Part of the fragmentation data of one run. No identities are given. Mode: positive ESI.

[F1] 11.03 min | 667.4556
[291.1548,0.038] [438.2926,0.070] [447.2901,0.038] [467.3140,0.034] [496.3233,0.036] [505.3365,0.032] [621.4199,0.031] [667.4568,1.000]

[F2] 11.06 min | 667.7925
[99.0821,0.015] [115.0768,0.015] [204.0869,0.017] [233.1150,0.022] [261.1321,0.017] [331.2054,0.019] [351.2224,0.018] [380.2487,0.020] [389.2552,0.025] [409.2727,0.018] [409.7696,0.015] [438.2884,0.027] [447.2943,0.030] [448.2991,0.018] [496.8382,0.017] [505.3382,0.021] [525.3572,0.019] [525.8570,0.015] [563.3737,0.015] [621.4244,0.020] [666.1900,0.018] [667.7908,1.000]

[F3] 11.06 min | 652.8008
[99.0814,0.057] [108.0884,0.076] [115.0778,0.049] [117.0906,0.071] [157.1233,0.094] [175.1349,0.052] [337.1050,1.000] [338.1097,0.211] [339.1078,0.054] [429.2825,0.041] [447.2957,0.080] [505.3357,0.070] [563.3881,0.046] [649.1180,0.109] [649.4446,0.165] [649.7791,0.085]

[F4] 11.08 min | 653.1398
[87.0455,0.040] [99.0799,0.061] [108.0879,0.160] [117.0926,0.125] [137.1084,0.064] [157.1229,0.070] [175.1331,0.121] [337.1064,1.000] [338.1107,0.169] [389.2538,0.047] [447.2930,0.096] [505.3405,0.070] [563.3811,0.055]

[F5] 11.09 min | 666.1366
[117.0911,0.358] [157.1024,0.458] [174.0730,0.480] [232.1167,0.609] [249.0645,0.373] [351.2317,0.450] [380.2479,0.476] [389.2519,0.679] [409.2695,0.801] [409.7726,0.472] [438.2920,0.738] [438.7881,0.380] [447.2946,1.000] [467.8159,0.856] [496.3329,0.472] [505.3378,0.749] [525.8559,0.391] [563.3734,0.535] [564.3853,0.395] [621.4244,0.635] [622.4327,0.531] [663.4626,0.668]

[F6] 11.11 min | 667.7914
[157.1037,0.014] [174.0712,0.013] [175.1334,0.013] [233.1759,0.016] [331.2077,0.010] [351.2259,0.019] [351.7281,0.010] [380.2477,0.014] [389.2557,0.015] [409.2711,0.026] [409.7716,0.011] [438.2876,0.017] [438.7902,0.013] [447.2922,0.021] [496.3280,0.022] [505.3403,0.017] [506.3443,0.012] [525.3574,0.016] [563.3768,0.024] [612.4180,0.013] [621.4170,0.029] [667.7917,1.000]

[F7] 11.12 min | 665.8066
[117.0900,0.587] [155.0842,0.504] [157.1031,0.460] [174.0734,0.736] [186.1178,0.481] [203.0956,0.908] [380.2520,0.774] [389.2553,0.940] [409.2686,0.863] [438.2937,0.884] [438.7935,0.608] [447.2985,0.697] [467.3107,0.715] [467.8180,0.454] [496.3337,0.780] [505.3374,0.614] [525.3529,0.564] [525.8526,0.496] [554.3688,0.454] [563.3823,1.000] [621.4193,0.703] [663.4590,0.576]

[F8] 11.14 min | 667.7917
[99.0812,0.009] [117.0909,0.014] [157.1037,0.010] [175.1350,0.011] [232.1145,0.009] [313.1981,0.010] [351.2283,0.012] [351.7223,0.009] [380.2495,0.022] [389.2536,0.019] [390.2592,0.009] [409.2701,0.019] [438.2888,0.034] [447.2939,0.022] [467.3131,0.021] [496.3339,0.019] [505.3387,0.020] [554.3809,0.010] [563.3813,0.021] [583.3922,0.009] [621.4280,0.019] [667.7909,1.000]

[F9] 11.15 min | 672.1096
[154.0592,0.050] [174.0700,0.058] [247.0478,0.046] [250.8651,0.047] [261.1382,0.043] [268.8713,0.053] [286.8884,0.139] [288.8806,0.051] [307.1091,0.058] [365.1539,0.047] [423.1877,0.048] [447.2936,0.053] [505.3267,0.060] [539.2728,0.042] [563.3817,0.041] [621.4127,0.055] [668.1243,0.160] [668.4588,1.000] [668.7936,0.785] [669.1284,0.273] [669.4448,0.061] [670.4473,0.043]

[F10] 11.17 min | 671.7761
[667.7922,0.116] [668.1245,1.000] [668.4613,0.855] [668.7927,0.328] [669.1292,0.109] [669.4390,0.058]

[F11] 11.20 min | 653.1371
[99.0812,0.080] [108.0871,0.315] [115.0754,0.083] [117.0907,0.211] [137.1060,0.119] [157.1215,0.116] [166.1257,0.131] [175.1327,0.108] [186.1239,0.073] [195.1511,0.065] [215.1501,0.049] [233.1769,0.134] [337.1067,1.000] [338.1094,0.195] [371.2435,0.062] [389.2511,0.219] [447.2936,0.122] [505.3382,0.127] [506.3396,0.051] [563.3452,0.049] [563.3796,0.087] [621.4180,0.077]

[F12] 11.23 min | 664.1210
[117.0893,0.464] [175.1332,0.416] [186.1253,0.449] [313.1981,0.703] [351.2296,0.548] [371.2452,0.544] [380.2456,0.838] [380.7527,0.748] [389.2529,0.574] [409.2683,0.814] [409.7718,0.485] [438.2898,0.978] [438.7932,0.832] [447.2963,0.931] [467.3082,1.000] [467.8114,0.864] [496.3322,0.788] [496.8329,0.508] [505.3389,0.640] [525.3553,0.440] [525.8556,0.492] [621.4114,0.692]

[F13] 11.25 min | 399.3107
[115.9652,0.112] [117.9602,0.068] [147.1158,0.057] [352.6855,0.055] [353.6860,0.065] [397.3026,0.048] [399.3104,1.000]

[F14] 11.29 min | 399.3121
[115.9647,0.062] [264.1039,0.062] [344.6647,0.080] [352.6802,0.078] [353.6804,0.101] [397.2989,0.074] [399.3098,1.000]

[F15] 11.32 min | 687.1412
[155.0831,0.020] [174.0699,0.027] [203.0924,0.020] [337.1089,0.032] [380.2497,0.026] [389.2522,0.044] [409.2729,0.029] [429.2856,0.026] [438.2906,0.027] [495.3201,0.023] [505.3386,0.023] [525.8553,0.022] [554.8807,0.027] [612.4207,0.027] [621.4172,0.021] [679.4606,0.025] [687.1382,1.000]

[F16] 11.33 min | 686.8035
[99.0784,0.023] [117.0918,0.033] [215.1411,0.019] [232.1113,0.025] [351.2271,0.018] [380.2499,0.027] [389.2554,0.019] [409.2638,0.038] [445.2775,0.019] [447.2981,0.042] [467.3167,0.026] [505.3419,0.019] [554.3748,0.024] [563.3827,0.017] [621.4238,0.026] [679.4179,0.016] [686.8023,1.000]

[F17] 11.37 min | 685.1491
[99.0829,0.347] [174.0733,0.535] [244.1679,0.404] [337.1024,0.408] [351.2275,0.666] [371.2442,0.388] [380.2486,0.551] [389.2560,0.404] [409.2643,0.482] [409.7639,0.367] [438.2945,0.882] [438.7904,0.461] [447.3001,0.641] [467.3097,0.653] [467.8111,0.453] [496.3282,0.388] [505.3377,0.796] [525.3522,0.882] [525.8588,0.416] [563.3795,0.768] [621.4202,0.841] [679.4658,1.000]

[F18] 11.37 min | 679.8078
[117.0903,0.108] [313.2031,0.136] [337.1068,0.694] [338.1113,0.100] [365.1377,1.000] [366.1415,0.316] [380.2424,0.139] [380.7495,0.100] [389.2540,0.144] [409.2716,0.194] [438.2900,0.221] [438.7885,0.118] [447.2889,0.114] [467.3095,0.214] [467.8101,0.137] [496.3291,0.138] [505.3357,0.122] [554.3746,0.100] [676.7872,0.138] [677.1246,0.178] [677.4084,0.107] [677.4496,0.124]

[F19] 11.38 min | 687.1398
[117.0905,0.017] [174.0716,0.011] [186.1266,0.011] [233.1771,0.012] [337.1049,0.012] [351.2267,0.018] [365.1457,0.011] [371.2414,0.017] [380.2461,0.021] [380.7470,0.018] [389.2468,0.025] [409.2678,0.024] [409.7672,0.014] [438.2887,0.039] [447.2938,0.022] [467.3100,0.036] [496.3350,0.026] [505.3333,0.022] [563.3742,0.022] [621.4133,0.017] [679.4665,0.030] [687.1373,1.000]

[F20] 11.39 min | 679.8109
[117.0917,0.200] [175.1348,0.135] [337.1072,0.432] [365.1383,1.000] [366.1396,0.275] [380.2486,0.140] [380.7466,0.089] [389.2557,0.195] [409.2666,0.216] [438.2888,0.153] [438.7922,0.125] [439.2946,0.094] [447.2947,0.123] [467.3125,0.280] [467.8111,0.127] [496.3307,0.231] [505.3369,0.119] [525.3542,0.129] [554.3771,0.089] [563.3743,0.173] [677.1204,0.121] [677.4092,0.106]

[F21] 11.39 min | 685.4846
[117.0907,0.298] [331.2109,0.292] [337.1077,0.259] [351.2268,0.388] [380.2510,0.553] [389.2480,0.364] [409.2683,1.000] [409.7671,0.340] [429.2831,0.287] [438.2898,0.585] [438.7830,0.351] [447.2955,0.599] [467.3110,0.778] [467.8212,0.346] [496.3315,0.471] [496.8361,0.333] [505.3379,0.537] [525.3475,0.265] [563.3785,0.487] [583.3892,0.279] [621.4244,0.570] [679.4684,0.673]

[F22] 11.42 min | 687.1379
[117.0925,0.016] [186.1220,0.012] [232.1118,0.012] [351.2236,0.011] [380.2483,0.028] [380.7512,0.014] [389.2521,0.021] [409.2693,0.021] [409.7670,0.016] [438.2906,0.013] [438.7886,0.017] [447.2963,0.027] [467.3093,0.024] [496.3321,0.021] [496.8373,0.016] [505.3314,0.022] [525.3591,0.012] [525.8577,0.015] [563.3765,0.022] [621.4212,0.021] [679.4589,0.038] [687.1381,1.000]

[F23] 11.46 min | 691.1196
[687.1396,0.153] [687.4742,1.000] [687.8067,0.706] [688.1429,0.346] [688.4764,0.099] [688.8065,0.044]

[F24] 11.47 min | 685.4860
[117.0911,0.343] [174.0727,0.261] [175.1365,0.414] [233.1768,0.291] [337.1054,0.242] [351.2251,0.317] [380.2484,0.454] [380.7495,0.357] [389.2534,0.771] [409.2673,0.692] [409.7714,0.433] [438.2920,1.000] [447.2971,0.822] [467.3117,0.917] [496.3324,0.733] [496.8302,0.306] [505.3363,0.549] [525.3528,0.333] [554.8889,0.354] [563.3726,0.340] [621.4193,0.458] [679.4588,0.632]

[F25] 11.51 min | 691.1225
[687.1359,0.121] [687.4721,1.000] [687.8067,0.672] [688.1403,0.419] [688.4806,0.101]

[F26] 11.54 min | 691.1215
[687.1382,0.151] [687.4728,1.000] [687.8058,0.662] [688.1413,0.367] [688.4747,0.139]

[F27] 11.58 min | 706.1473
[365.1379,0.852] [366.1490,0.181] [389.2531,0.057] [467.3163,0.068] [496.3356,0.067] [563.3815,0.056] [706.1472,1.000]

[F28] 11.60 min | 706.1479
[313.2006,0.029] [365.1371,0.640] [366.1423,0.112] [367.1405,0.031] [380.2492,0.034] [438.2952,0.036] [447.2885,0.036] [583.3906,0.035] [679.4678,0.045] [706.1484,1.000]

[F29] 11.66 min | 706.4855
[233.1792,0.019] [351.2265,0.024] [365.1376,0.196] [366.1409,0.023] [367.1411,0.015] [380.2487,0.016] [389.2544,0.020] [409.2661,0.036] [409.7629,0.016] [438.2883,0.036] [447.2942,0.020] [467.3087,0.043] [467.8135,0.028] [496.3320,0.032] [505.3321,0.026] [525.3466,0.013] [554.3743,0.023] [563.3826,0.022] [564.3835,0.017] [621.4265,0.021] [679.4614,0.037] [706.4845,1.000]

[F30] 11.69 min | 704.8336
[175.1365,0.129] [203.0943,0.086] [233.1768,0.125] [273.1910,0.111] [365.0816,0.114] [365.1362,1.000] [366.1471,0.108] [380.7504,0.090] [389.2504,0.154] [409.2726,0.107] [409.7712,0.101] [438.2930,0.186] [438.7845,0.080] [447.2929,0.187] [467.3125,0.140] [496.3278,0.184] [505.3341,0.133] [525.3539,0.184] [554.3718,0.110] [621.4173,0.201] [679.4604,0.128] [680.4721,0.116]

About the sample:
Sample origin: Homo sapiens
MS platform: maXis
Study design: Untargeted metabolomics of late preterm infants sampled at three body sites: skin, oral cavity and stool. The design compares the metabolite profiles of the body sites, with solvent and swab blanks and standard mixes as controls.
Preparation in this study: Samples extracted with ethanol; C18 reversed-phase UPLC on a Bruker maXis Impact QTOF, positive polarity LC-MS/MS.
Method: C18 RP-UPLC maXis Impact positive mode
Material: skin swab
Clinical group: healthy late preterm infant
Accession: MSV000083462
